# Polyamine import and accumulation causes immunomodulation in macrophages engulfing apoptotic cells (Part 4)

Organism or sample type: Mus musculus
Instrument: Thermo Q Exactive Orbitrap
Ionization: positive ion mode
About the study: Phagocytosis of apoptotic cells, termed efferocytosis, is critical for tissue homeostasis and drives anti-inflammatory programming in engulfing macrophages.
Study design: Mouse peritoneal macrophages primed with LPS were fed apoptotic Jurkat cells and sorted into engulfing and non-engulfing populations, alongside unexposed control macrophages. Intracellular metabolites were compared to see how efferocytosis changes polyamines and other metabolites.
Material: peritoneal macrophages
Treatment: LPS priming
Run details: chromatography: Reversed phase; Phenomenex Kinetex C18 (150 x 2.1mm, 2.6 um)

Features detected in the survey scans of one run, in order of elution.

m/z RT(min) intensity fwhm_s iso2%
290.268 1.93 3.9e4 4 -
232.190 1.94 3.1e5 2 -
344.242 1.94 7.4e4 6 -
372.274 1.94 6.8e4 3 -
327.180 1.94 5.9e4 2 -
360.310 1.94 5.8e4 5 -
297.242 1.94 5.6e4 7 -
251.164 1.94 4.9e4 4 -
240.143 1.94 4.8e4 4 -
336.237 1.94 4.2e4 2 -
703.573 1.94 1.2e6 8 13
788.615 1.94 5.9e5 7 15
95.061 1.94 3.4e5 12 -
782.568 1.94 3.0e5 8 22
813.682 1.94 2.7e5 6 -
211.180 1.94 1.9e5 2 -
570.354 1.94 1.8e5 3 -
760.583 1.94 1.8e5 7 -
255.158 1.94 1.6e5 4 -
186.131 1.94 1.5e5 12 -
746.603 1.94 1.5e5 6 -
239.164 1.94 1.5e5 3 -
762.599 1.94 1.5e5 7 -
733.555 1.94 1.3e5 6 -
774.599 1.94 1.2e5 7 -
758.567 1.94 1.2e5 7 -
510.354 1.94 1.2e5 4 -
542.320 1.94 1.1e5 2 -
302.232 1.94 1.1e5 7 -
300.216 1.94 1.1e5 3 -
219.138 1.94 1.1e5 2 -
659.479 1.94 9.7e4 3 -
256.238 1.94 8.6e4 2 -
364.268 1.94 7.8e4 4 -
809.586 1.94 7.7e4 8 -
362.216 1.94 7.2e4 3 -
79.030 1.94 6.1e4 9 -
812.669 1.94 5.9e4 7 -
390.248 1.94 5.8e4 3 -
314.232 1.94 5.5e4 3 -
177.148 1.94 5.3e4 2 -
360.274 1.94 4.5e4 3 -
744.551 1.94 4.5e4 2 -
184.073 1.94 4.5e4 5 -
834.598 1.94 4.4e4 5 -
78.174 1.94 4.3e4 5 -
338.341 1.95 3.1e5 7 -
482.323 1.95 1.5e5 2 -
374.289 1.95 1.1e5 5 -
197.153 1.95 1.1e5 3 -
637.467 1.95 8.1e4 5 -
316.247 1.95 7.8e4 4 -
358.258 1.95 6.0e4 5 -
768.551 1.95 5.8e4 4 -
151.112 1.95 5.1e4 3 -
832.581 1.95 4.8e4 3 -
756.551 1.95 4.2e4 6 -
215.164 1.95 1.3e5 2 -
236.161 1.95 1.1e5 2 -
701.557 1.95 1.0e5 7 -
286.200 1.95 9.5e4 3 -
300.289 1.95 9.4e4 6 -
282.278 1.95 9.1e4 7 -
372.237 1.95 9.0e4 3 -
546.353 1.95 7.2e4 3 -
179.143 1.95 7.1e4 3 -
730.536 1.95 6.3e4 4 -
215.978 1.95 5.9e4 2 -
330.263 1.95 4.7e4 5 -
332.279 1.95 3.8e4 4 -
111.067 1.95 3.5e4 3 -
259.237 1.96 1.0e6 2 -
227.164 1.96 7.7e5 2 -
209.153 1.96 2.9e5 2 -
732.552 1.96 2.3e5 8 -
814.685 1.96 1.2e5 7 -
204.138 1.96 9.5e4 2 -
706.536 1.96 7.5e4 8 -
747.607 1.96 6.9e4 5 -
225.184 1.96 6.7e4 4 -
775.601 1.96 6.4e4 6 -
119.086 1.96 4.9e4 3 -
342.180 1.96 4.6e4 2 -
191.127 1.96 4.1e4 2 -
221.153 1.96 3.6e4 2 -
246.242 1.96 6.8e5 2 -
376.201 1.96 1.2e5 2 -
442.336 1.96 7.1e4 2 -
352.290 1.96 7.0e4 6 -
814.628 1.96 4.2e4 4 -
156.138 1.96 3.1e4 1 -
295.226 1.97 2.5e5 3 -
271.237 1.97 8.6e4 2 -
277.127 1.97 5.8e4 1 -
785.650 1.97 5.0e4 7 -
126.103 1.97 4.3e4 2 -
331.247 1.97 9.4e5 2 -
376.305 1.97 4.3e5 2 -
348.273 1.97 1.8e5 2 -
313.236 1.97 1.8e5 2 -
353.229 1.97 1.7e5 2 -
322.185 1.97 9.4e4 2 -
350.216 1.97 8.3e4 2 -
659.981 1.97 5.7e4 5 -
288.252 1.97 4.4e4 3 -
295.189 1.97 3.6e4 4 -
241.143 1.97 2.8e4 3 -
405.283 1.98 1.8e5 2 -
808.583 1.98 1.5e5 7 -
787.666 1.98 6.2e4 5 -
838.629 1.98 5.8e4 6 -
202.216 1.98 5.0e4 2 -
286.237 1.98 3.5e4 4 -
343.265 1.98 3.3e4 4 -
725.555 1.98 2.8e4 2 -
158.154 1.98 2.8e4 3 -
78.285 1.98 2.0e4 2 -
163.039 1.98 3.9e5 2 -
225.196 1.98 3.1e5 2 -
270.253 1.98 1.4e5 2 -
203.052 1.98 8.8e4 2 -
195.065 1.98 7.2e4 2 -
786.598 1.98 6.6e4 6 -
151.148 1.98 3.1e4 2 -
352.791 1.98 3.1e4 2 -
780.551 1.98 2.5e4 3 -
769.554 1.98 2.4e4 4 -
724.525 1.98 2.4e4 3 -
811.600 1.98 2.4e4 2 -
246.152 1.99 9.8e4 2 -
311.184 1.99 6.0e4 8 -
637.969 1.99 5.2e4 5 -
326.377 1.99 4.6e4 4 -
149.023 1.99 4.1e4 1 -
223.096 1.99 4.1e4 1 -
394.243 1.99 4.0e4 2 -
269.210 1.99 3.8e4 2 -
80.949 1.99 2.7e4 4 -
239.127 2.00 7.6e4 2 -
272.221 2.00 5.2e4 3 -
163.075 2.00 5.0e4 2 -
522.354 2.00 2.5e4 2 -
104.035 2.00 2.2e4 2 -
250.177 2.00 1.8e5 3 -
211.169 2.00 1.2e5 3 -
229.179 2.00 7.9e4 3 -
301.284 2.00 3.4e4 2 -
193.158 2.01 7.5e4 3 -
426.320 2.01 5.8e4 2 -
373.273 2.01 3.2e4 2 -
83.064 2.01 4.0e5 5 -
304.299 2.01 3.5e5 5 -
240.195 2.01 2.9e5 2 -
285.253 2.01 1.5e5 2 -
218.153 2.01 7.9e4 2 -
615.454 2.01 7.2e4 4 -
191.164 2.01 4.0e4 2 -
293.108 2.01 3.2e4 2 -
432.237 2.02 3.3e5 2 -
223.063 2.02 2.3e5 2 -
404.206 2.02 1.1e5 2 -
387.179 2.02 6.1e4 2 -
412.320 2.02 4.6e4 4 -
224.062 2.02 3.4e4 2 -
225.060 2.02 2.8e4 2 -
279.093 2.03 4.2e5 2 -
399.357 2.03 4.1e4 6 -
151.112 2.03 2.5e4 2 -
497.342 2.03 2.2e4 4 -
352.182 2.03 2.0e4 1 -
546.354 2.03 5.5e4 4 -
450.320 2.03 3.8e4 3 -
140.082 2.04 9.5e5 2 -
192.138 2.04 2.9e4 2 -
356.242 2.05 2.9e4 2 -
100.063 2.06 8.2e5 2 -
311.184 2.06 4.3e4 3 -
242.211 2.06 2.7e4 3 -
158.154 2.07 7.8e4 2 -
209.153 2.07 7.5e4 3 -
387.192 2.07 3.4e4 3 -
432.250 2.07 3.4e4 3 -
254.211 2.07 3.4e4 3 -
404.219 2.07 2.2e4 3 -
81.045 2.08 6.8e5 2 -
85.040 2.08 4.3e5 2 -
101.071 2.08 4.2e5 2 -
249.205 2.08 3.8e4 2 -
295.189 2.08 2.0e4 3 -
252.231 2.09 2.0e4 3 -
71.061 2.10 5.9e5 2 -
98.072 2.10 5.2e5 2 -
593.440 2.10 5.5e4 6 -
101.071 2.11 8.9e5 2 -
113.067 2.11 2.3e4 3 -
256.226 2.12 4.2e4 2 -
75.056 2.13 2.6e5 4 -
571.427 2.13 5.4e4 5 -
76.040 2.14 1.1e6 4 -
71.061 2.14 1.0e6 2 -
278.247 2.14 8.4e4 3 -
341.315 2.14 2.0e4 3 -
68.050 2.14 2.5e5 3 -
76.040 2.15 1.3e6 1 -
101.071 2.15 1.2e6 1 -
74.061 2.15 3.2e5 4 -
288.252 2.15 3.5e4 3 -
85.068 2.15 3.9e4 2 -
227.200 2.15 2.5e4 3 -
160.074 2.16 8.6e4 5 -
549.414 2.16 7.0e4 5 -
294.242 2.16 2.6e4 4 -
100.040 2.17 9.5e5 12 -
74.061 2.17 4.9e5 3 -
74.048 2.17 1.6e5 4 -
86.037 2.17 3.4e4 4 -
89.071 2.17 3.8e4 7 -
124.082 2.17 3.5e4 4 -
167.129 2.17 3.1e4 2 -
114.103 2.17 2.5e4 2 -
118.065 2.17 2.1e4 8 -
527.401 2.19 7.5e4 4 -
113.067 2.19 4.8e4 4 -
354.284 2.19 3.0e4 3 -
124.051 2.20 5.4e5 4 -
505.388 2.20 5.6e4 5 -
140.089 2.20 5.1e4 5 -
136.076 2.20 3.3e4 10 -
179.100 2.20 2.0e4 3 -
140.076 2.21 8.6e4 9 -
85.038 2.21 3.1e4 3 -
72.045 2.22 7.5e5 7 -
131.081 2.22 4.1e5 18 -
280.263 2.22 3.4e5 3 -
343.331 2.22 7.3e4 3 -
113.067 2.22 6.0e4 3 -
140.074 2.23 3.4e4 8 -
236.221 2.24 7.6e4 1 -
267.171 2.24 5.1e4 2 -
515.365 2.24 4.3e4 1 -
537.378 2.24 3.1e4 2 -
87.045 2.24 2.0e4 10 -
277.236 2.24 2.0e4 2 -
219.195 2.24 5.5e4 2 -
124.082 2.24 5.2e4 5 -
294.263 2.24 4.6e4 1 -
132.085 2.24 2.9e4 9 -
493.853 2.24 2.8e4 2 -
106.050 2.24 2.4e4 8 -
74.097 2.25 1.1e6 6 -
296.258 2.25 1.5e5 3 -
341.315 2.25 5.7e4 3 -
388.210 2.25 3.8e4 2 -
163.075 2.25 3.7e4 2 -
449.325 2.25 3.5e4 2 -
360.179 2.25 3.5e4 2 -
343.153 2.25 3.3e4 2 -
471.338 2.25 3.1e4 2 -
200.200 2.25 2.1e4 2 -
127.074 2.25 2.0e4 7 -
444.307 2.27 6.6e4 2 -
153.113 2.27 6.1e4 3 -
123.043 2.27 2.2e4 2 -
95.061 2.27 8.3e5 12 -
68.050 2.27 7.9e5 8 -
74.061 2.27 6.8e5 11 -
97.076 2.27 6.7e5 4 2
101.067 2.27 5.9e5 23 -
136.087 2.27 4.0e5 5 -
110.072 2.27 3.7e5 8 -
74.048 2.27 3.4e5 14 -
84.045 2.27 2.2e5 17 -
399.249 2.27 2.2e5 2 -
149.082 2.27 1.9e5 7 -
111.092 2.27 1.8e5 11 -
101.035 2.27 1.8e5 17 -
116.058 2.27 1.7e5 2 -
73.040 2.27 1.7e5 2 -
86.061 2.27 1.6e5 18 -
127.087 2.27 1.3e5 9 -
175.097 2.27 1.2e5 3 -
140.045 2.27 1.2e5 5 -
116.071 2.27 1.1e5 19 -
177.077 2.27 1.0e5 2 -
198.087 2.27 9.9e4 9 -
140.076 2.27 9.1e4 9 -
100.076 2.27 9.0e4 2 -
191.092 2.27 8.7e4 2 -
138.102 2.27 7.3e4 4 -
126.079 2.27 7.2e4 2 -
117.030 2.27 7.2e4 5 -
156.040 2.27 7.1e4 6 -
193.108 2.27 6.9e4 3 -
172.071 2.27 6.8e4 8 -
195.087 2.27 6.4e4 4 -
181.072 2.27 6.2e4 4 -
84.032 2.27 6.1e4 11 -
109.040 2.27 5.8e4 13 -
116.082 2.27 5.7e4 5 -
85.037 2.27 5.3e4 6 -
150.102 2.27 5.3e4 3 -
165.113 2.27 4.7e4 12 -
151.061 2.27 4.5e4 3 -
204.087 2.27 4.4e4 2 -
198.106 2.27 4.0e4 6 -
89.071 2.27 4.0e4 4 -
173.082 2.27 4.0e4 2 -
106.050 2.27 3.9e4 7 -
170.056 2.27 3.9e4 12 -
93.045 2.27 3.8e4 3 -
163.061 2.27 3.7e4 4 -
139.061 2.27 3.4e4 3 -
170.092 2.27 3.1e4 3 -
104.071 2.27 2.9e4 18 -
116.046 2.27 2.7e4 12 -
186.087 2.27 2.7e4 6 -
153.085 2.27 2.6e4 2 -
239.132 2.27 2.4e4 9 -
85.053 2.27 2.4e4 8 -
213.146 2.27 2.2e4 2 -
169.072 2.27 2.0e4 5 -
102.075 2.28 9.1e4 3 -
131.045 2.28 5.7e4 6 -
128.107 2.28 4.5e4 7 -
160.079 2.28 3.3e4 5 -
137.058 2.28 2.3e4 2 -
114.079 2.28 2.3e4 6 -
80.038 2.28 2.3e4 2 -
141.102 2.28 2.2e4 8 -
74.097 2.28 1.3e6 3 -
372.346 2.28 3.2e4 1 -
838.629 2.28 2.0e4 6 -
338.341 2.29 7.8e5 5 3
306.263 2.29 3.9e4 1 -
140.076 2.31 7.3e4 7 -
117.066 2.33 1.0e6 2 -
112.051 2.33 5.7e5 42 -
90.055 2.33 4.0e5 17 -
81.043 2.33 7.1e4 3 -
92.035 2.33 6.8e4 8 -
81.048 2.33 6.7e4 6 -
291.252 2.33 5.2e4 2 -
352.305 2.33 4.7e4 2 -
336.310 2.33 4.3e4 2 -
99.052 2.33 3.4e4 2 -
95.057 2.33 2.1e4 19 -
308.278 2.33 1.2e5 2 -
203.143 2.33 9.0e4 4 -
132.055 2.33 5.0e4 6 -
86.037 2.33 4.8e4 5 -
133.051 2.33 2.7e4 4 -
68.050 2.34 6.9e5 3 -
82.066 2.34 6.3e4 8 -
164.094 2.34 2.2e4 7 -
125.090 2.34 4.6e5 15 -
448.289 2.34 5.3e4 2 -
84.058 2.35 6.3e5 4 -
403.232 2.35 9.2e4 2 -
114.068 2.35 7.5e4 3 -
125.084 2.35 6.6e4 9 -
132.053 2.35 2.6e4 13 -
168.125 2.35 2.3e4 11 -
391.283 2.35 2.3e4 7 -
425.213 2.35 2.1e4 1 -
403.246 2.35 2.0e4 3 -
117.066 2.35 1.1e6 3 -
124.051 2.35 1.0e6 2 2
72.045 2.35 7.8e5 11 -
100.040 2.35 7.0e5 6 -
97.076 2.35 6.4e5 9 -
161.082 2.35 4.7e5 3 -
154.097 2.35 3.2e5 5 -
165.077 2.35 2.9e5 5 -
142.061 2.35 2.6e5 7 -
111.056 2.35 2.0e5 20 -
129.066 2.35 1.9e5 7 -
87.092 2.35 1.9e5 13 -
108.056 2.35 1.9e5 11 -
82.053 2.35 1.7e5 14 -
160.074 2.35 1.6e5 4 -
218.103 2.35 1.5e5 2 -
151.098 2.35 1.3e5 5 -
115.087 2.35 1.3e5 12 -
200.093 2.35 1.2e5 11 -
133.061 2.35 1.1e5 15 -
168.076 2.35 1.0e5 1 -
100.076 2.35 9.1e4 8 -
180.076 2.35 9.0e4 3 -
158.092 2.35 8.6e4 5 -
164.082 2.35 8.2e4 7 -
147.066 2.35 8.0e4 3 -
193.072 2.35 7.9e4 1 -
153.077 2.35 7.5e4 1 -
111.079 2.35 7.3e4 4 -
211.082 2.35 6.4e4 3 -
145.061 2.35 6.3e4 7 -
180.100 2.35 6.1e4 7 -
137.071 2.35 5.8e4 16 -
134.045 2.35 5.7e4 3 -
128.082 2.35 5.6e4 22 -
